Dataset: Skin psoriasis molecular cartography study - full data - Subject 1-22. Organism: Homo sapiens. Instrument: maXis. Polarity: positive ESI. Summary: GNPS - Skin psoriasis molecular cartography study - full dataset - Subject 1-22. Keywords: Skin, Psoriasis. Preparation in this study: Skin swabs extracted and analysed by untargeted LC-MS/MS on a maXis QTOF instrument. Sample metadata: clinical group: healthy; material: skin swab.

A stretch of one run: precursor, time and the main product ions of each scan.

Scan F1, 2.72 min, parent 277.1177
#	Product m/z	abundance
1	109.061	17.7
2	120.081	39.6
3	141.053	19.0
4	145.099	19.6
5	205.119	18.6
6	231.108	51.0
7	251.080	17.7
8	260.051	18.3
9	268.116	18.6
10	277.115	100.0

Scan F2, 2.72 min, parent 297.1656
#	Product m/z	abundance
1	145.043	23.8
2	149.058	29.5
3	162.064	13.1
4	187.075	20.9
5	234.114	14.6
6	236.083	15.4
7	245.125	32.1
8	257.247	19.4
9	259.078	15.8
10	297.165	100.0

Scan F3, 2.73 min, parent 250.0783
#	Product m/z	abundance
1	85.028	27.3
2	87.032	29.6
3	107.050	34.5
4	133.052	34.5
5	161.080	27.3
6	201.008	39.0
7	202.007	27.8
8	233.113	49.8
9	237.025	40.4
10	250.081	100.0

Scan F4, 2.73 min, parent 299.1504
#	Product m/z	abundance
1	149.059	57.7
2	161.093	25.2
3	173.095	51.6
4	191.107	33.3
5	203.068	40.0
6	203.107	23.8
7	245.116	100.0
8	257.242	32.5
9	263.126	26.7
10	297.160	75.0

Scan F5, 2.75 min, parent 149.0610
#	Product m/z	abundance
1	121.032	11.6
2	121.062	44.2
3	122.019	21.0
4	149.057	100.0

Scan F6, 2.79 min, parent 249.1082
#	Product m/z	abundance
1	117.085	50.0
2	119.086	50.0
3	129.069	48.0
4	157.061	49.0
5	159.078	64.0
6	185.062	47.0
7	187.074	100.0
8	209.107	61.0
9	213.112	47.0
10	214.120	66.0

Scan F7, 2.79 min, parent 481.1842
#	Product m/z	abundance
1	133.048	61.0
2	137.060	100.0
3	139.044	35.6
4	140.064	33.2
5	189.019	36.6
6	213.067	46.8
7	230.087	41.5
8	298.108	45.4
9	315.122	66.4
10	481.186	38.5

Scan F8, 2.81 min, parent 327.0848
#	Product m/z	abundance
1	147.042	5.4
2	163.038	5.8
3	175.039	31.2
4	176.042	14.8
5	179.069	6.2
6	189.051	8.1
7	205.052	6.4
8	281.084	4.3
9	325.167	20.8
10	327.085	100.0

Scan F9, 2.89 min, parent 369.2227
#	Product m/z	abundance
1	87.043	7.9
2	109.060	7.1
3	167.074	8.4
4	211.137	5.8
5	228.913	8.5
6	235.162	5.8
7	269.004	6.8
8	335.144	8.1
9	367.195	19.1
10	369.221	100.0

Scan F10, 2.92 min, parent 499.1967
#	Product m/z	abundance
1	169.058	13.2
2	181.046	24.8
3	212.081	15.4
4	231.031	13.8
5	295.078	21.2
6	317.059	14.0
7	325.102	14.8
8	405.105	14.2
9	497.163	19.8
10	499.194	100.0

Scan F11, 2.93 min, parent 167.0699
#	Product m/z	abundance
1	84.957	11.4
2	119.091	13.6
3	167.069	100.0

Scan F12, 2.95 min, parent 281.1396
#	Product m/z	abundance
1	123.041	12.5
2	127.072	15.8
3	137.057	12.7
4	153.051	10.6
5	179.112	17.1
6	218.047	10.6
7	247.136	14.5
8	251.136	11.9
9	265.108	11.4
10	281.139	100.0

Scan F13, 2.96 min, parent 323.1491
#	Product m/z	abundance
1	173.002	6.6
2	181.045	9.3
3	187.089	7.9
4	192.054	11.0
5	219.029	6.6
6	289.181	7.2
7	291.028	6.7
8	305.132	11.3
9	321.133	15.6
10	323.146	100.0

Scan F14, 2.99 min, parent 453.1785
#	Product m/z	abundance
1	155.075	30.4
2	181.051	100.0
3	210.094	29.2
4	227.090	54.1
5	265.117	22.7
6	295.114	21.7
7	307.228	20.2
8	343.094	22.7
9	377.258	20.2
10	451.207	40.7

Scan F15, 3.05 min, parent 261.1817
#	Product m/z	abundance
1	97.068	10.5
2	109.106	18.4
3	127.117	38.7
4	152.055	14.6
5	207.134	11.9
6	209.153	34.6
7	217.119	13.1
8	225.157	24.6
9	227.162	100.0
10	259.245	15.3

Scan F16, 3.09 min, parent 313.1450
#	Product m/z	abundance
1	165.063	51.2
2	223.075	56.2
3	252.163	50.6
4	259.111	67.9
5	275.160	54.3
6	277.121	100.0
7	278.119	66.7
8	295.129	85.1
9	297.134	58.6
10	311.159	81.5

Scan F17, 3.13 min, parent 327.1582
#	Product m/z	abundance
1	121.068	22.9
2	137.062	96.7
3	138.064	19.2
4	151.078	28.8
5	163.075	78.5
6	183.062	16.1
7	247.090	19.6
8	263.116	20.7
9	295.141	32.7
10	327.155	100.0

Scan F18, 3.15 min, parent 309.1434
#	Product m/z	abundance
1	99.082	48.3
2	109.064	67.0
3	143.104	53.4
4	175.967	57.6
5	189.090	56.8
6	192.992	50.9
7	267.192	87.3
8	292.161	56.8
9	307.149	97.5
10	307.161	100.0

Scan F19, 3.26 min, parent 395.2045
#	Product m/z	abundance
1	86.097	2.1
2	95.082	2.1
3	161.062	2.1
4	167.071	9.5
5	167.104	1.9
6	168.060	1.9
7	169.119	1.8
8	211.100	3.4
9	377.167	2.8
10	395.203	100.0

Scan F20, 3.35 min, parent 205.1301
#	Product m/z	abundance
1	115.073	24.8
2	159.078	14.9
3	162.007	5.0
4	165.114	23.9
5	176.109	8.1
6	178.127	23.9
7	205.128	100.0

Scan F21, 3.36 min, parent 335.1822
#	Product m/z	abundance
1	93.067	5.8
2	127.116	6.5
3	137.056	5.9
4	233.117	7.7
5	235.999	5.9
6	273.199	8.8
7	317.183	7.2
8	319.118	6.6
9	333.170	6.1
10	335.180	100.0

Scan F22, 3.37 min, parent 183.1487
#	Product m/z	abundance
1	118.939	7.8
2	125.056	7.7
3	141.957	5.3
4	156.135	19.3
5	157.144	6.2
6	159.970	17.4
7	165.090	20.5
8	171.067	6.2
9	183.151	100.0

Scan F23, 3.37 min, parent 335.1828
#	Product m/z	abundance
1	173.098	12.3
2	183.146	10.7
3	189.053	15.3
4	189.092	15.3
5	193.028	12.8
6	233.051	11.0
7	283.021	13.5
8	283.145	17.3
9	300.208	13.5
10	335.183	100.0

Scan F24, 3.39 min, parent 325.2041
#	Product m/z	abundance
1	97.065	84.7
2	98.035	89.4
3	171.097	92.9
4	193.085	88.2
5	198.955	84.7
6	230.167	83.5
7	231.133	100.0
8	233.080	88.2
9	309.111	98.8
10	309.163	94.1

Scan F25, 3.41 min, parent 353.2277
#	Product m/z	abundance
1	152.057	18.7
2	155.073	17.9
3	163.115	23.4
4	177.133	19.0
5	181.087	17.4
6	197.124	20.1
7	237.114	18.2
8	351.183	65.6
9	351.214	91.5
10	353.227	100.0

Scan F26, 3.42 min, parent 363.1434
#	Product m/z	abundance
1	161.061	25.6
2	162.065	50.4
3	163.074	100.0
4	167.071	38.5
5	183.066	30.2
6	203.104	40.2
7	291.192	25.6
8	305.132	27.6
9	327.160	98.3
10	345.129	26.8

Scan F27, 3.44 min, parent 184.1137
#	Product m/z	abundance
1	83.090	13.7
2	95.011	16.8
3	97.968	12.6
4	99.066	15.4
5	115.962	13.7
6	155.065	15.1
7	161.098	83.8
8	163.120	29.7
9	179.111	14.6
10	184.116	100.0

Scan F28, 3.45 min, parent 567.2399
#	Product m/z	abundance
1	181.048	100.0
2	182.054	43.4
3	184.073	18.3
4	199.056	42.4
5	207.140	11.5
6	212.110	12.5
7	256.958	11.0
8	276.073	11.0
9	325.091	14.7
10	565.261	13.7

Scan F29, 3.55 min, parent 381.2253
#	Product m/z	abundance
1	165.055	86.5
2	179.111	69.8
3	183.138	85.5
4	203.077	66.7
5	213.120	88.6
6	223.096	77.1
7	302.164	70.8
8	309.180	74.0
9	379.176	82.3
10	379.228	100.0

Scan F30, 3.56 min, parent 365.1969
#	Product m/z	abundance
1	99.079	12.9
2	165.091	12.0
3	201.129	15.5
4	249.107	12.9
5	251.126	100.0
6	263.266	13.4
7	293.132	21.7
8	331.191	14.7
9	347.193	12.7
10	363.170	18.9

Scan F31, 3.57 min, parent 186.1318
#	Product m/z	abundance
1	109.108	10.2
2	121.062	10.4
3	141.092	10.0
4	154.067	21.8
5	162.008	8.8
6	163.115	86.3
7	164.120	10.0
8	174.057	10.6
9	181.126	46.3
10	186.133	100.0

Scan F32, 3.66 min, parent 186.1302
#	Product m/z	abundance
1	85.029	11.2
2	98.068	18.3
3	108.093	12.6
4	127.101	10.0
5	145.109	30.1
6	155.110	7.5
7	163.115	100.0
8	167.102	10.0
9	181.125	52.1
10	186.130	86.3

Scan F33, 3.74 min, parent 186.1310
#	Product m/z	abundance
1	108.009	6.6
2	117.985	9.4
3	143.099	7.8
4	145.099	14.4
5	145.930	6.6
6	163.003	8.9
7	163.116	81.2
8	164.112	11.5
9	181.126	47.7
10	186.132	100.0

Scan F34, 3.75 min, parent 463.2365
#	Product m/z	abundance
1	114.066	75.3
2	167.102	80.0
3	179.109	83.6
4	201.132	75.3
5	245.137	83.6
6	250.106	82.4
7	257.133	82.4
8	307.167	100.0
9	309.088	80.0
10	323.189	87.1

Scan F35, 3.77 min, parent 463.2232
#	Product m/z	abundance
1	149.068	56.1
2	173.063	87.9
3	214.171	58.9
4	288.049	74.8
5	291.126	67.3
6	307.170	100.0
7	325.068	70.1
8	411.217	62.6
9	419.202	60.8
10	441.144	85.0

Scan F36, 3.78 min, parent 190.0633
#	Product m/z	abundance
1	115.076	18.5
2	130.042	12.2
3	153.091	13.9
4	167.971	10.9
5	173.130	19.0
6	190.063	100.0

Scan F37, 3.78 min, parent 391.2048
#	Product m/z	abundance
1	151.118	9.1
2	171.066	8.7
3	195.102	9.4
4	251.122	8.8
5	319.142	8.7
6	334.044	9.4
7	356.004	8.6
8	389.199	22.4
9	389.249	14.0
10	391.209	100.0

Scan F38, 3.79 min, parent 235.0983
#	Product m/z	abundance
1	86.095	100.0
2	174.066	62.5
3	187.037	36.7
4	190.058	41.4
5	207.134	19.5
6	217.096	46.1
7	219.114	33.6

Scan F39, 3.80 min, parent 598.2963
#	Product m/z	abundance
1	181.050	4.5
2	184.073	100.0
3	185.079	13.5
4	205.076	5.0
5	241.119	6.5
6	339.118	8.8
7	343.105	4.3
8	381.168	4.6
9	595.314	4.9
10	598.300	46.1

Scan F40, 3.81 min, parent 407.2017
#	Product m/z	abundance
1	211.091	5.5
2	223.094	4.5
3	251.125	16.2
4	252.128	7.1
5	253.160	4.5
6	293.136	5.0
7	307.149	6.6
8	405.184	11.1
9	405.225	7.3
10	407.204	100.0

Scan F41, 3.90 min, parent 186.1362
#	Product m/z	abundance
1	103.059	5.8
2	127.093	5.8
3	135.087	7.1
4	144.065	4.9
5	145.107	12.6
6	163.113	100.0
7	164.111	15.8
8	167.065	5.2
9	181.125	36.1
10	182.135	6.5

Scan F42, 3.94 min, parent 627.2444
#	Product m/z	abundance
1	91.055	9.7
2	149.056	13.4
3	167.070	14.6
4	177.053	17.1
5	181.088	21.9
6	191.066	31.0
7	209.080	100.0
8	210.080	16.4
9	349.169	11.8
10	417.157	9.8

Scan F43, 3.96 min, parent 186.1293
#	Product m/z	abundance
1	89.044	9.1
2	97.053	10.4
3	127.095	16.3
4	145.103	19.3
5	163.115	84.3
6	167.115	7.1
7	169.122	11.5
8	181.127	39.2
9	182.127	7.8
10	186.131	100.0

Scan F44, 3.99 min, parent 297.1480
#	Product m/z	abundance
1	97.106	19.8
2	186.104	25.7
3	199.075	21.6
4	212.075	21.6
5	238.099	35.4
6	247.167	20.4
7	251.101	26.3
8	267.132	20.1
9	279.129	24.8
10	297.151	100.0

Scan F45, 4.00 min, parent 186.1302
#	Product m/z	abundance
1	99.063	5.2
2	127.092	4.6
3	163.114	100.0
4	164.118	6.4
5	167.110	4.3
6	181.125	27.9
7	181.950	4.3
8	182.129	4.8
9	186.131	50.9

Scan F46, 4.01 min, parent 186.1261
#	Product m/z	abundance
1	127.092	8.8
2	128.091	4.7
3	139.076	6.1
4	141.052	4.7
5	145.104	18.9
6	147.083	4.7
7	163.112	100.0
8	164.113	13.8
9	181.125	49.1
10	182.124	14.1

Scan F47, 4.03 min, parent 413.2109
#	Product m/z	abundance
1	165.091	45.5
2	191.065	44.8
3	195.075	60.7
4	229.133	47.6
5	295.146	45.5
6	309.204	45.5
7	375.269	78.6
8	381.224	48.3
9	411.239	100.0
10	411.281	68.9

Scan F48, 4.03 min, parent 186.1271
#	Product m/z	abundance
1	89.042	9.7
2	99.063	22.2
3	108.083	8.5
4	145.103	17.0
5	163.030	11.0
6	163.115	100.0
7	167.093	8.3
8	167.149	10.3
9	181.129	31.1

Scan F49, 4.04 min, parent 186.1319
#	Product m/z	abundance
1	99.062	5.2
2	127.095	12.9
3	159.854	4.3
4	163.114	100.0
5	164.116	7.3
6	181.125	29.0
7	182.126	5.8
8	186.130	63.1

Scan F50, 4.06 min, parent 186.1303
#	Product m/z	abundance
1	79.020	4.5
2	127.094	12.4
3	140.150	4.7
4	145.103	16.0
5	161.095	4.3
6	163.114	100.0
7	164.115	14.7
8	180.023	5.4
9	181.125	48.9
10	186.131	88.0

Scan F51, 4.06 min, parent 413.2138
#	Product m/z	abundance
1	99.042	17.3
2	125.094	23.6
3	165.086	14.8
4	189.126	12.6
5	191.109	15.3
6	267.155	13.6
7	395.266	14.8
8	411.214	24.3
9	411.275	13.6
10	413.211	100.0

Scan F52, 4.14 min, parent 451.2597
#	Product m/z	abundance
1	167.066	17.6
2	179.108	26.9
3	335.185	80.4
4	336.190	20.4
5	393.229	21.7
6	417.258	18.9
7	433.262	38.5
8	449.210	25.4
9	449.246	100.0
10	449.292	23.0

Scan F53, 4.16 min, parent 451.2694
#	Product m/z	abundance
1	121.067	4.8
2	190.129	4.6
3	223.134	4.7
4	333.179	8.1
5	335.184	31.8
6	352.181	4.8
7	373.179	5.5
8	377.202	6.0
9	449.250	22.9
10	451.264	100.0

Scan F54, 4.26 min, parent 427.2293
#	Product m/z	abundance
1	91.058	8.9
2	165.128	7.4
3	211.091	13.4
4	217.144	11.6
5	253.090	7.1
6	278.179	8.4
7	367.215	7.6
8	395.239	9.6
9	418.152	7.8
10	427.230	100.0

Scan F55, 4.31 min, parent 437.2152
#	Product m/z	abundance
1	117.090	8.2
2	123.043	10.1
3	167.067	8.2
4	171.110	7.0
5	176.043	7.1
6	191.142	13.4
7	192.079	9.4
8	224.101	7.5
9	435.273	78.5
10	437.212	100.0

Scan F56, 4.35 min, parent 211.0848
#	Product m/z	abundance
1	101.058	7.6
2	109.096	6.2
3	117.998	5.5
4	122.067	6.4
5	125.099	6.3
6	169.118	6.1
7	179.074	5.9
8	192.065	7.2
9	193.078	14.2
10	211.087	100.0

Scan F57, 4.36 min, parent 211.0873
#	Product m/z	abundance
1	109.029	7.1
2	125.984	8.3
3	150.060	13.8
4	151.068	11.9
5	162.003	11.3
6	175.152	7.5
7	181.079	7.3
8	184.143	14.4
9	193.160	9.8
10	211.085	100.0

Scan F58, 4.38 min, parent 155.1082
#	Product m/z	abundance
1	109.102	100.0
2	137.094	8.6
3	149.977	21.2

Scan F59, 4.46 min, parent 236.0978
#	Product m/z	abundance
1	97.102	49.6
2	101.058	45.3
3	128.083	30.8
4	143.103	43.6
5	189.168	52.1
6	213.951	57.3
7	227.054	26.5
8	236.097	100.0

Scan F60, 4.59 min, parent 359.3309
#	Product m/z	abundance
1	240.232	100.0
2	241.154	4.0
3	241.233	22.1
4	323.211	5.5
5	339.100	4.4
6	359.327	50.6
